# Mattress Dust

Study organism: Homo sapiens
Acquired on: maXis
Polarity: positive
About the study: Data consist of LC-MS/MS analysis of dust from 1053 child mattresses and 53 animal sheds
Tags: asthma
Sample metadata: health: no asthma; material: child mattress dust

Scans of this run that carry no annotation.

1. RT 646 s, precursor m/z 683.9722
133.0858:999
144.0747:526
166.0899:397
177.1107:779
188.1034:440
221.1390:260
232.1261:224
333.1898:400
377.2156:311
421.2390:248

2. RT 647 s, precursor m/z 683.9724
133.0856:856
144.0763:821
166.0904:780
177.1121:999
188.1036:465
210.1180:458
221.1379:352
333.1896:273
377.2171:340
421.2378:310

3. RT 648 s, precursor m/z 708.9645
133.0861:134
144.0786:125
166.0901:141
177.1140:235
413.2928:97
664.9414:168
708.9630:999

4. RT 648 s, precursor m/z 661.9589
133.0856:727
144.0764:414
166.0893:793
175.0977:195
177.1120:999
210.1154:296
221.1355:197
265.1633:220
333.1868:264
377.2160:356

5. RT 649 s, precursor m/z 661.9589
133.0858:999
144.0753:720
166.0897:433
177.1121:678
188.1019:275
210.1128:280
221.1400:220
333.1901:231
377.2150:294
463.2586:197

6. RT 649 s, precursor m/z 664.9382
133.0846:55
144.0752:85
166.0875:51
177.1113:74
221.1400:24
333.1941:21
375.2000:17
377.2172:27
455.3249:18
664.9374:999

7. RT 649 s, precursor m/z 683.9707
133.0854:716
144.0756:780
166.0899:442
177.1112:999
178.1158:397
188.1034:632
254.1405:506
297.3241:247
333.1887:369
377.2188:341

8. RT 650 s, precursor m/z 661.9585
102.0676:210
124.0806:222
133.0854:999
144.0764:606
166.0882:526
177.1118:692
188.1030:190
377.2145:269
485.3532:163
659.4698:442

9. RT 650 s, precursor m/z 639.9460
124.0774:256
133.0855:747
144.0760:510
166.0892:707
177.1121:999
188.1034:376
210.1130:245
221.1373:326
377.2161:301
421.2416:377

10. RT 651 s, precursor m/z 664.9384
117.0902:31
133.0867:59
144.0742:47
166.0874:63
177.1098:93
188.1065:39
210.1101:36
221.1441:29
421.2356:31
664.9379:999

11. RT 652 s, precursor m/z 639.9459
133.0857:999
144.0746:529
166.0897:442
177.1125:667
188.1017:400
221.1401:271
333.1873:240
377.2147:511
421.2392:400
525.2814:193

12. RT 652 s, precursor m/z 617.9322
133.0846:732
144.0763:418
166.0890:410
177.1101:794
188.1040:549
221.1371:301
377.2185:479
421.2447:270
613.3297:318
615.4410:999

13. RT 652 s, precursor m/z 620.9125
133.0850:66
144.0745:97
177.1135:59
188.1045:41
289.1643:29
333.1868:26
377.2185:44
421.2372:41
613.3325:27
620.9107:999

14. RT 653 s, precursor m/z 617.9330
133.0857:999
144.0755:862
166.0899:298
175.0961:233
177.1119:961
221.1382:215
333.1867:314
377.2153:287
613.3443:310
615.4483:331

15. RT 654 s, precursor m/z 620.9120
117.0881:20
133.0868:51
144.0768:64
166.0889:33
177.1139:43
188.1042:23
221.1362:21
377.2142:27
378.2162:30
620.9111:999

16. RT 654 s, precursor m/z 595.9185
133.0850:983
144.0773:719
166.0900:435
177.1111:999
188.1012:303
210.1209:475
221.1384:396
333.1866:407
377.2157:579
569.3105:381

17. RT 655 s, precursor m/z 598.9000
133.0877:70
144.0763:58
165.0535:27
166.0880:47
177.1107:76
188.1035:39
333.1878:22
377.2158:26
421.2405:50
598.8983:999

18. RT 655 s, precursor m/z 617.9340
124.0782:213
133.0861:999
144.0748:335
166.0914:235
177.1119:864
178.1117:226
188.1068:234
210.1138:234
377.2108:326
615.4752:367

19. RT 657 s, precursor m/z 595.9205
133.0864:999
144.0767:611
155.0990:253
166.0888:233
177.1110:850
188.1001:244
221.1431:244
377.2177:306
513.3733:302

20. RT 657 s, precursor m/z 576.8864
133.0870:72
177.1106:92
333.1883:48
377.2189:63
525.2859:57
569.3120:61
576.8844:999

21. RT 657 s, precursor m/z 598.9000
144.0743:107
598.8964:999

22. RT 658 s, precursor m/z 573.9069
133.0847:728
134.0903:489
144.0767:999
177.1095:569
188.1040:556
333.1947:360
377.2133:854
421.2453:919
569.2960:328
571.4207:368

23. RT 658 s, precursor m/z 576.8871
133.0876:150
166.0880:73
177.1109:116
333.1949:89
377.2186:111
576.8873:999

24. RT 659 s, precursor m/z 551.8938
133.0840:999
144.0764:302
166.0894:387
177.1125:937
178.1165:234
188.1006:273
333.1873:556
377.2126:352
378.2222:245
525.2878:450

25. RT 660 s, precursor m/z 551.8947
133.0854:999
144.0760:904
166.0871:427
177.1122:975
188.1015:431
333.1878:736
377.2147:443
421.2477:382
485.3425:342
525.2864:598

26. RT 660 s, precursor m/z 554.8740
133.0841:95
144.0756:57
165.0554:71
166.0857:51
177.1086:74
481.2618:56
554.8732:999

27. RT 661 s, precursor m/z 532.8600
133.0861:92
144.0757:76
166.0862:99
221.1357:72
421.2410:64
463.2357:67
525.2879:85
532.8581:999

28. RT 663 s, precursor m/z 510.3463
133.0843:107
144.0776:48
177.1135:67
188.1051:72
333.1920:109
377.2154:57
437.2301:56
510.3436:999

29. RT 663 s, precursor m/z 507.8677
133.0854:687
144.0779:611
166.0880:824
177.1120:580
188.1039:381
377.2155:580
481.2656:999
499.3625:508

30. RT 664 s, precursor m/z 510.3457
133.0854:108
144.0780:105
177.1131:104
289.1661:74
331.1719:54
377.2184:83
482.2715:64
510.3462:999

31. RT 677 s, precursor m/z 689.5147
687.5002:44
689.5153:999
